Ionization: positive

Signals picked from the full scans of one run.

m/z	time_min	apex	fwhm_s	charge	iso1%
508.753	6.46	6.6e3	2	-	-
591.801	6.46	5.0e3	2	-	-
489.775	6.46	4.1e3	4	-	-
806.500	6.46	3.6e3	3	-	-
498.780	6.46	3.2e3	4	-	-
831.443	6.46	3.1e3	3	2	98
623.297	6.46	2.1e4	9	1	27
521.320	6.46	2.1e4	2	-	-
373.871	6.46	1.8e4	4	3	54
280.959	6.46	1.6e4	4	-	-
836.502	6.46	8.3e3	4	-	-
778.938	6.46	5.6e3	4	1	59
553.318	6.46	5.3e3	4	-	-
288.141	6.46	5.1e3	3	-	-
529.298	6.46	4.9e3	3	-	-
547.658	6.46	3.5e3	3	-	-
583.303	6.46	3.4e3	4	-	-
828.010	6.46	3.3e3	4	2	127
552.320	6.47	1.8e4	5	2	60
290.640	6.47	1.0e4	5	2	40
271.650	6.47	1.0e4	5	-	-
562.313	6.47	8.5e3	4	1	21
794.011	6.47	8.0e3	4	2	114
368.349	6.47	5.4e3	5	1	27
560.808	6.47	5.2e3	4	-	-
281.329	6.47	5.0e3	3	-	-
628.287	6.47	5.0e3	4	-	-
525.576	6.47	4.9e3	2	-	-
470.289	6.47	4.2e3	3	-	-
395.256	6.47	4.1e3	3	-	-
810.959	6.47	3.7e3	3	-	-
136.931	6.47	3.7e3	6	-	-
541.568	6.47	3.6e3	3	-	-
917.590	6.47	3.6e3	2	-	-
511.795	6.47	3.6e3	3	-	-
420.287	6.47	1.7e4	4	1	22
526.892	6.47	1.6e4	3	-	-
550.316	6.47	1.6e4	3	2	41
273.663	6.47	1.6e4	3	2	27
805.003	6.47	1.2e4	4	2	103
240.099	6.47	1.1e4	5	-	-
717.942	6.47	1.1e4	3	2	75
518.776	6.47	1.1e4	4	1	14
508.287	6.47	1.1e4	3	2	58
477.779	6.47	8.4e3	3	-	-
288.642	6.47	8.4e3	5	-	-
551.318	6.47	7.5e3	2	2	44
981.609	6.47	6.8e3	3	1	68
368.545	6.47	5.3e3	4	3	73
435.224	6.47	5.0e3	3	-	-
499.530	6.47	4.7e3	3	-	-
387.196	6.47	4.7e3	4	2	44
998.087	6.47	4.7e3	3	-	-
548.818	6.47	4.2e3	3	-	-
159.946	6.47	4.2e3	5	-	-
140.543	6.47	4.1e3	5	-	-
511.787	6.47	4.1e3	3	-	-
875.581	6.47	3.8e3	3	-	-
148.532	6.47	3.5e3	5	-	-
990.096	6.47	3.5e3	2	-	-
737.914	6.47	3.3e3	4	-	-
456.216	6.48	1.7e4	4	-	-
439.798	6.48	1.4e4	3	-	-
590.326	6.48	1.4e4	6	1	39
282.652	6.48	1.4e4	4	2	33
528.362	6.48	1.3e4	6	-	-
417.235	6.48	1.2e4	4	1	27
913.529	6.48	1.1e4	3	1	43
770.959	6.48	1.1e4	4	2	85
323.133	6.48	8.8e3	9	-	-
364.261	6.48	8.7e3	4	1	20
759.971	6.48	8.2e3	3	2	88
837.000	6.48	7.8e3	3	2	67
583.813	6.48	6.2e3	5	2	57
578.277	6.48	5.1e3	5	1	37
844.483	6.48	4.7e3	4	2	96
304.626	6.48	4.5e3	5	-	-
810.443	6.48	4.4e3	3	-	-
548.810	6.48	4.3e3	2	-	-
476.747	6.48	4.1e3	4	-	-
143.953	6.48	3.6e3	2	-	-
501.300	6.48	3.5e3	2	-	-
762.976	6.48	3.4e3	3	1	64
569.286	6.48	3.1e3	3	2	68
510.285	6.48	1.1e4	3	2	57
474.227	6.48	1.1e4	4	-	-
239.639	6.48	8.8e3	3	-	-
736.918	6.48	7.7e3	3	2	76
230.638	6.48	6.9e3	4	2	41
507.286	6.48	6.3e3	4	-	-
451.210	6.48	4.8e3	5	-	-
482.585	6.48	4.7e3	3	-	-
487.745	6.48	3.6e3	4	-	-
525.750	6.48	3.4e3	3	-	-
728.934	6.48	3.4e3	3	2	114
415.192	6.48	3.1e3	4	-	-
456.220	6.49	1.6e4	3	-	-
494.218	6.49	6.0e3	3	1	36
780.987	6.49	4.2e3	3	2	114
823.485	6.49	3.1e3	5	2	90
522.249	6.49	1.1e4	5	-	-
531.300	6.49	4.0e3	2	-	-
323.638	6.49	3.3e3	7	-	-
480.565	6.50	2.2e4	2	-	-
506.283	6.50	8.2e3	6	-	-
257.601	6.50	5.9e3	3	-	-
539.239	6.50	5.0e3	3	-	-
503.323	6.50	1.3e4	2	-	-
427.304	6.50	6.2e3	30	-	-
564.299	6.50	5.6e3	4	1	36
566.314	6.50	5.1e3	4	-	-
284.295	6.51	2.3e4	4	1	19
321.211	6.51	1.7e4	2	-	-
198.939	6.51	1.2e4	1	-	-
101.948	6.51	9.2e3	2	-	-
151.032	6.51	7.1e3	3	-	-
548.371	6.52	2.4e4	3	1	25
301.621	6.52	3.9e3	3	-	-
298.346	6.52	3.8e3	3	-	-
234.040	6.52	3.4e3	4	-	-
594.350	6.52	1.8e4	3	1	33
305.663	6.52	1.1e4	3	2	33
570.351	6.52	7.4e3	3	-	-
363.318	6.52	5.3e3	4	-	-
293.662	6.52	5.0e3	3	-	-
518.257	6.53	1.8e4	3	-	-
300.992	6.53	7.1e3	6	1	19
428.336	6.53	6.1e3	19	-	-
519.254	6.53	3.9e3	2	-	-
480.536	6.54	9.8e3	3	-	-
598.277	6.54	4.6e3	4	-	-
282.652	6.54	4.2e3	4	-	-
271.653	6.54	3.2e3	2	-	-
313.154	6.54	1.5e4	4	1	20
259.153	6.54	3.7e3	3	-	-
599.284	6.55	1.2e4	4	1	33
399.178	6.55	8.3e3	4	1	18
407.283	6.55	4.4e3	3	-	-
342.335	6.55	3.5e3	3	-	-
383.406	6.55	5.3e3	3	-	-
301.141	6.55	4.7e3	5	-	-
371.103	6.55	4.1e3	4	-	-
597.273	6.55	3.2e3	4	-	-
411.091	6.56	1.3e4	3	1	36
498.224	6.56	3.1e3	2	-	-
452.373	6.56	7.8e3	3	1	28
355.069	6.56	3.8e3	3	1	36
319.134	6.57	6.2e3	6	2	36
326.378	6.57	4.5e3	3	-	-
272.933	6.57	3.7e3	5	-	-
563.301	6.57	3.7e3	5	-	-
627.529	6.57	3.7e3	6	-	-
149.082	6.57	3.1e3	5	-	-
274.659	6.58	1.3e4	3	-	-
621.293	6.58	7.8e3	6	1	32
637.263	6.58	7.7e3	12	1	29
82.015	6.58	3.9e3	43	-	-
581.308	6.58	1.0e4	3	1	27
563.293	6.58	4.3e3	3	-	-
126.990	6.58	3.5e3	8	-	-
167.550	6.59	3.3e3	33	-	-
252.643	6.59	9.2e3	4	2	26
562.244	6.59	8.6e3	8	-	-
546.276	6.59	8.4e3	6	1	27
512.305	6.60	1.1e4	4	2	59
440.407	6.60	9.3e3	3	1	27
229.139	6.60	3.7e3	8	-	-
461.232	6.61	6.6e3	5	-	-
252.136	6.61	1.9e4	3	-	-
565.256	6.61	7.0e3	5	1	30
358.366	6.61	5.1e3	3	-	-
518.321	6.61	4.6e3	4	-	-
270.609	6.62	9.1e3	5	-	-
520.233	6.62	6.9e3	5	-	-
446.302	6.62	5.5e3	4	1	25
315.642	6.62	4.2e3	3	-	-
522.230	6.62	3.5e3	3	-	-
390.278	6.62	3.3e3	5	-	-
502.760	6.62	3.1e3	3	-	-
292.300	6.62	1.7e4	4	1	24
483.288	6.62	1.5e4	3	2	50
464.818	6.62	1.3e4	3	-	-
482.232	6.62	1.3e4	4	-	-
441.208	6.62	7.7e3	5	1	24
592.329	6.62	6.8e3	4	1	33
310.310	6.62	6.7e3	5	1	22
244.146	6.62	5.7e3	4	-	-
465.815	6.62	4.4e3	3	-	-
965.560	6.62	3.8e3	3	1	51
384.311	6.62	3.5e3	6	-	-
525.302	6.63	1.6e4	7	-	-
243.647	6.63	1.4e4	4	-	-
443.247	6.63	1.1e4	4	-	-
508.608	6.63	7.6e3	3	-	-
505.319	6.63	6.4e3	3	2	59
265.676	6.63	4.9e3	3	2	46
522.240	6.63	3.3e3	3	-	-
261.130	6.63	3.3e3	6	-	-
586.323	6.63	5.5e3	3	-	-
525.817	6.63	4.9e3	3	-	-
